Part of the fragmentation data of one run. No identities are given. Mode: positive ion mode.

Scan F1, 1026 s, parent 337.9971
- Top [> 60 %]: 272.854
- High [25–60 %]: 215.902 / 216.868 / 226.895 / 274.850 / 274.856 / 298.872
- Mid [5–25 %]: 213.887 / 253.883 / 256.845

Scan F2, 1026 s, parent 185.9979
- Top [> 60 %]: 118.968 / 148.961 / 150.958
- High [25–60 %]: 84.961 / 116.972 / 132.969 / 136.954 / 146.959
- Mid [5–25 %]: 114.957 / 115.961

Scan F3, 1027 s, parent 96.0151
- Top [> 60 %]: 89.951 / 90.944
- High [25–60 %]: 76.958

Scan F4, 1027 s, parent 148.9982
- Top [> 60 %]: 90.903 / 123.964
- High [25–60 %]: 72.937
- Mid [5–25 %]: 89.907 / 91.936 / 118.910 / 118.967 / 121.025 / 124.999 / 137.043

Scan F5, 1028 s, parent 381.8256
- Top [> 60 %]: 254.893
- High [25–60 %]: 213.889 / 215.897 / 226.885 / 226.902 / 244.889 / 297.935 / 301.809 / 317.968 / 342.892

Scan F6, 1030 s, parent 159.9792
- Top [> 60 %]: 118.941 / 131.975 / 132.995
- High [25–60 %]: 113.965 / 121.057 / 148.958 / 148.987 / 149.000 / 150.951 / 150.977

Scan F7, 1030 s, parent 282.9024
- Top [> 60 %]: 136.956 / 226.897 / 254.887
- High [25–60 %]: 155.963 / 213.908 / 220.879 / 224.881 / 231.898 / 249.924 / 259.892

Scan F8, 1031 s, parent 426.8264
- Top [> 60 %]: 226.894 / 354.814
- High [25–60 %]: 197.892 / 215.903 / 254.885 / 268.889 / 287.827 / 302.821 / 336.801
- Mid [5–25 %]: 352.817

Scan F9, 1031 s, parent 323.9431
- Top [> 60 %]: 226.897
- High [25–60 %]: 208.885 / 215.901 / 251.892 / 256.887 / 258.885 / 295.878
- Mid [5–25 %]: 180.887 / 208.881 / 242.941

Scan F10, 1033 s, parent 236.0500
- Top [> 60 %]: 176.984
- High [25–60 %]: 153.960
- Mid [5–25 %]: 90.948 / 125.003 / 132.997 / 135.945 / 136.952 / 177.988 / 200.006 / 201.010

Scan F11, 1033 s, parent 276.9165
- Top [> 60 %]: 176.986
- High [25–60 %]: 194.995
- Mid [5–25 %]: 132.994 / 136.954 / 148.989 / 153.955 / 158.975 / 177.983 / 202.999 / 236.032

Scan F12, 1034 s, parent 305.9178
- Top [> 60 %]: 226.897 / 282.885
- High [25–60 %]: 213.886 / 215.900 / 253.880
- Mid [5–25 %]: 113.059 / 198.896 / 273.886 / 276.903 / 298.881

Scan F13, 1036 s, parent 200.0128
- Top [> 60 %]: 131.972 / 159.970
- High [25–60 %]: 113.964 / 130.981 / 141.959 / 148.980 / 148.989
- Mid [5–25 %]: 146.964 / 150.954 / 176.979

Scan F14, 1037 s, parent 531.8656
- Top [> 60 %]: 354.812 / 489.800
- High [25–60 %]: 226.895 / 302.819 / 308.810 / 314.819 / 330.813 / 336.806 / 489.826 / 509.823

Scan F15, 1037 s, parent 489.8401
- Top [> 60 %]: 180.878 / 226.896 / 344.828 / 354.817 / 370.801 / 386.794 / 401.063 / 403.837 / 428.789 / 429.797

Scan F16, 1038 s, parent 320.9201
- Top [> 60 %]: 226.893 / 254.887
- High [25–60 %]: 197.889 / 214.892 / 215.899 / 253.884 / 280.867
- Mid [5–25 %]: 198.900 / 221.914 / 256.883

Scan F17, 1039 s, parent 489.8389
- Top [> 60 %]: 336.798 / 354.816
- High [25–60 %]: 206.888 / 226.892 / 287.827 / 301.812 / 382.792 / 420.827 / 449.788 / 467.669

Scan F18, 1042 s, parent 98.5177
- Top [> 60 %]: 87.005 / 90.948 / 96.006 / 97.015
- High [25–60 %]: 72.936 / 76.931 / 88.924

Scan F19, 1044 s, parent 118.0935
- Top [> 60 %]: 113.963
- High [25–60 %]: 83.930 / 97.012 / 99.949 / 106.943 / 106.954 / 109.990 / 111.962 / 113.973
- Mid [5–25 %]: 88.942

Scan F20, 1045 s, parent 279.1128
- Top [> 60 %]: 176.984
- High [25–60 %]: 136.953 / 149.022 / 153.956 / 178.999 / 202.999
- Mid [5–25 %]: 148.989 / 177.983 / 194.993 / 196.001

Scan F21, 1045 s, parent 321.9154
- Top [> 60 %]: 226.894
- Mid [5–25 %]: 197.890 / 215.899 / 226.913 / 251.888 / 252.873 / 254.885 / 256.888 / 280.865 / 298.878

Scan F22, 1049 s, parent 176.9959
- Top [> 60 %]: 137.038
- High [25–60 %]: 91.052 / 102.954 / 113.114 / 132.996 / 148.971 / 148.989 / 153.951 / 154.024 / 159.113

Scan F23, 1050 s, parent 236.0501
- Top [> 60 %]: 176.985
- High [25–60 %]: 153.956
- Mid [5–25 %]: 90.947 / 117.956 / 135.945 / 135.964 / 158.974 / 162.968 / 175.017 / 196.004

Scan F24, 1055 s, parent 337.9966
- Top [> 60 %]: 226.891 / 251.887 / 254.883
- High [25–60 %]: 197.888 / 215.904 / 231.900 / 236.878 / 252.894 / 255.893 / 295.901

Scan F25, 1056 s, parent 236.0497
- Top [> 60 %]: 176.985
- High [25–60 %]: 194.990
- Mid [5–25 %]: 90.948 / 124.996 / 135.948 / 158.980 / 167.005 / 179.000 / 193.033 / 226.895

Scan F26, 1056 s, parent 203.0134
- Top [> 60 %]: 131.975 / 136.955 / 159.971
- High [25–60 %]: 113.962 / 118.942 / 124.952 / 132.993 / 148.992 / 150.979 / 176.984

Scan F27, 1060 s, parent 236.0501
- Top [> 60 %]: 158.978 / 176.988
- High [25–60 %]: 117.958 / 118.945 / 125.001 / 130.981 / 136.971 / 176.967 / 177.982 / 179.001

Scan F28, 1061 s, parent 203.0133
- Top [> 60 %]: 113.962 / 136.954 / 148.987 / 159.970 / 176.987 / 177.981
- High [25–60 %]: 131.973 / 134.954 / 154.960 / 155.029

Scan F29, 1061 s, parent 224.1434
- Top [> 60 %]: 93.069 / 165.055
- High [25–60 %]: 91.048 / 91.057 / 103.053 / 121.063
- Mid [5–25 %]: 77.038 / 119.049 / 132.971 / 163.043

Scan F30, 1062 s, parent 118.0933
- Top [> 60 %]: 72.933 / 72.941 / 87.003 / 96.008 / 104.064 / 105.014 / 111.983 / 113.963 / 115.976
- High [25–60 %]: 107.018
